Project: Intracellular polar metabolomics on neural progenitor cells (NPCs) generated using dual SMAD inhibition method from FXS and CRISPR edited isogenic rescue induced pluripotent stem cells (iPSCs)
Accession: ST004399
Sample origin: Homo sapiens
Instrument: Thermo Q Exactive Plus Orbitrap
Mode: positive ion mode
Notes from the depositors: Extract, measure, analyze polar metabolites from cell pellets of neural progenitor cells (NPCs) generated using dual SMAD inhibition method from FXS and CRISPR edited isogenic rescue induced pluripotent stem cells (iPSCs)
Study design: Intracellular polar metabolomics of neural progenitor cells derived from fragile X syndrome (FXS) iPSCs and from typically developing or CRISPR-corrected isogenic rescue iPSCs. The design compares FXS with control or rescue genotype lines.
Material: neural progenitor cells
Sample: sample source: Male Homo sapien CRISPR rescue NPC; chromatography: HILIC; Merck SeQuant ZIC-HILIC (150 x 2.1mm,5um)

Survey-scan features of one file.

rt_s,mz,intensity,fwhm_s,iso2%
445,158.154,3.3e5,24,-
445,380.165,2.6e5,10,-
445,136.067,1.1e5,20,-
445,230.102,1.1e5,73,-
445,260.124,9.8e4,7,-
445,119.035,7.4e4,23,-
445,220.097,6.2e4,16,-
445,148.087,5.8e4,10,-
446,212.086,2.0e5,27,-
446,222.123,8.3e4,17,-
446,217.097,8.0e4,14,-
446,163.133,6.2e4,24,-
446,120.081,6.0e4,21,-
448,222.116,1.1e5,40,-
448,324.130,7.9e4,39,-
448,241.032,6.7e4,6,-
448,401.158,6.0e4,16,-
448,388.341,5.4e4,14,-
451,267.137,5.0e5,11,-
451,91.055,3.5e5,19,-
451,262.128,3.2e5,11,-
451,212.105,2.7e5,29,-
451,230.186,2.7e5,11,-
451,152.057,2.1e5,37,-
451,236.150,1.2e5,13,-
451,282.119,1.2e5,46,-
451,287.059,1.0e5,10,-
451,147.065,9.3e4,14,-
451,304.086,9.0e4,14,-
451,206.067,5.6e4,14,-
452,212.103,2.3e5,29,-
452,213.094,1.9e5,29,-
452,215.094,1.4e5,31,-
452,322.106,1.4e5,9,-
452,165.076,1.2e5,13,-
452,85.029,9.1e4,13,-
452,240.109,8.3e4,6,-
452,195.076,8.2e4,54,-
452,160.076,6.8e4,13,-
453,137.046,5.5e5,43,-
453,156.984,4.0e5,24,-
453,183.086,1.4e5,13,-
453,129.055,1.4e5,19,-
453,119.049,1.1e5,21,-
453,136.067,1.0e5,14,-
453,115.958,6.3e4,14,-
455,717.060,4.9e5,11,-
455,391.053,3.2e5,13,-
455,442.059,2.7e5,13,-
455,450.047,2.1e5,13,-
455,495.062,2.0e5,11,-
455,158.981,1.6e5,21,-
455,552.059,1.3e5,11,-
455,707.075,1.2e5,7,-
455,605.063,1.1e5,7,-
455,164.056,7.3e4,21,-
455,81.034,6.7e4,10,-
456,179.040,5.6e5,11,-
456,448.050,5.4e5,11,-
456,177.043,5.4e5,11,-
456,285.047,5.0e5,11,-
456,709.072,4.8e5,13,-
456,342.044,3.5e5,13,-
456,287.044,3.5e5,11,-
456,283.049,3.4e5,11,-
456,554.056,1.2e5,7,-
456,658.066,9.1e4,6,-
456,607.059,8.7e4,9,-
456,721.054,8.2e4,10,-
456,170.096,8.1e4,27,-
458,501.053,6.2e5,11,-
458,497.059,5.8e5,13,-
458,336.053,5.4e5,13,-
458,393.050,3.4e5,13,-
458,503.050,3.0e5,13,-
458,719.057,2.1e5,11,-
458,181.037,1.7e5,13,-
458,389.056,1.7e5,10,-
458,395.047,1.7e5,11,-
458,505.047,1.0e5,9,-
459,106.086,4.0e5,6,-
459,127.039,1.3e5,61,-
459,194.010,1.1e5,19,-
459,200.007,1.0e5,20,-
459,346.124,8.2e4,6,-
459,169.061,6.1e4,11,-
461,274.092,3.9e5,13,-
461,198.010,3.1e5,23,-
461,183.076,1.4e5,46,-
461,268.123,1.0e5,34,-
461,196.007,1.0e5,20,-
461,154.980,9.0e4,20,-
461,127.050,8.9e4,40,-
461,160.061,7.3e4,43,-
461,157.061,7.1e4,17,-
462,195.080,2.2e5,10,-
462,380.111,2.0e5,14,-
462,292.102,1.9e5,13,-
462,141.006,1.9e5,34,-
462,174.087,1.7e5,19,-
462,191.102,1.2e5,7,-
462,136.056,8.5e4,31,-
462,232.082,6.6e4,17,-
463,205.068,4.0e5,7,-
463,268.118,3.1e5,88,-
463,247.140,2.4e5,13,-
463,216.087,1.6e5,88,-
463,154.050,1.2e5,40,-
463,401.214,9.0e4,10,-
463,225.087,8.8e4,21,-
463,254.102,8.2e4,19,-
463,140.034,7.3e4,17,-
463,152.107,7.1e4,20,-
463,245.059,6.2e4,11,-
465,194.085,3.0e5,36,-
465,182.033,2.0e5,36,-
465,349.117,1.8e5,13,-
465,184.030,1.0e5,33,-
465,332.095,9.5e4,7,-
465,183.160,8.4e4,11,-
465,201.160,7.6e4,30,-
465,164.128,7.6e4,16,-
465,174.076,7.5e4,36,-
465,207.076,7.5e4,14,-
465,208.133,6.7e4,16,-
466,263.073,2.1e5,13,-
466,284.196,1.6e5,10,-
466,180.138,1.6e5,24,-
466,212.212,1.6e5,27,-
466,260.171,1.3e5,11,-
466,118.091,1.3e5,17,-
466,164.092,1.3e5,91,-
466,251.102,1.2e5,31,-
466,161.092,1.1e5,21,-
466,213.159,1.1e5,10,-
466,235.107,9.5e4,50,-
466,131.162,8.1e4,11,-
466,177.066,8.0e4,44,-
466,216.065,6.9e4,21,-
466,209.128,5.4e4,11,-
468,101.108,2.7e5,88,-
468,159.149,1.5e5,43,-
468,428.275,1.3e5,16,-
468,168.149,1.2e5,27,-
468,217.062,9.9e4,9,-
468,219.134,9.3e4,27,-
468,140.126,7.3e4,11,-
468,94.045,6.9e4,16,-
468,163.144,6.3e4,7,-
468,121.063,6.0e4,9,-
469,251.123,5.0e5,11,-
469,164.029,3.4e5,14,-
469,214.067,2.0e5,10,-
469,198.043,1.9e5,7,-
469,180.062,1.7e5,13,-
469,283.075,9.5e4,9,-
469,240.180,7.8e4,7,-
469,177.095,7.5e4,30,-
471,178.058,4.6e5,14,-
471,666.131,2.4e5,11,-
471,93.045,1.8e5,14,-
471,416.373,1.4e5,26,-
471,120.061,1.2e5,9,-
471,252.086,8.4e4,49,-
471,163.112,7.8e4,33,-
471,214.126,7.4e4,20,-
472,157.074,2.2e5,10,-
472,208.097,1.1e5,39,-
472,166.046,8.9e4,20,-
473,309.129,3.8e5,14,-
473,184.097,2.2e5,23,-
473,193.133,1.2e5,86,-
473,175.144,1.1e5,23,-
473,199.056,8.6e4,6,-
473,163.079,7.1e4,36,-
473,158.030,6.7e4,16,-
475,132.066,5.2e5,11,-
475,141.121,2.4e5,30,-
475,99.092,2.0e5,38,-
475,202.097,2.0e5,17,-
475,190.097,1.9e5,27,-
475,148.087,1.4e5,27,-
475,186.196,1.2e5,33,-
475,339.373,1.2e5,24,-
475,127.106,1.1e5,21,-
475,228.134,9.1e4,24,-
475,122.060,8.7e4,27,-
475,185.165,8.6e4,16,-
475,126.066,7.4e4,9,-
475,174.160,6.1e4,10,-
475,114.105,5.6e4,13,-
476,112.087,6.7e5,30,-
476,128.118,6.0e5,101,-
476,108.045,3.9e5,81,-
476,85.076,3.5e5,29,-
476,166.086,2.9e5,16,-
476,268.092,2.5e5,157,-
476,220.108,2.4e5,14,-
476,192.113,2.3e5,33,-
476,197.128,2.2e5,28,-
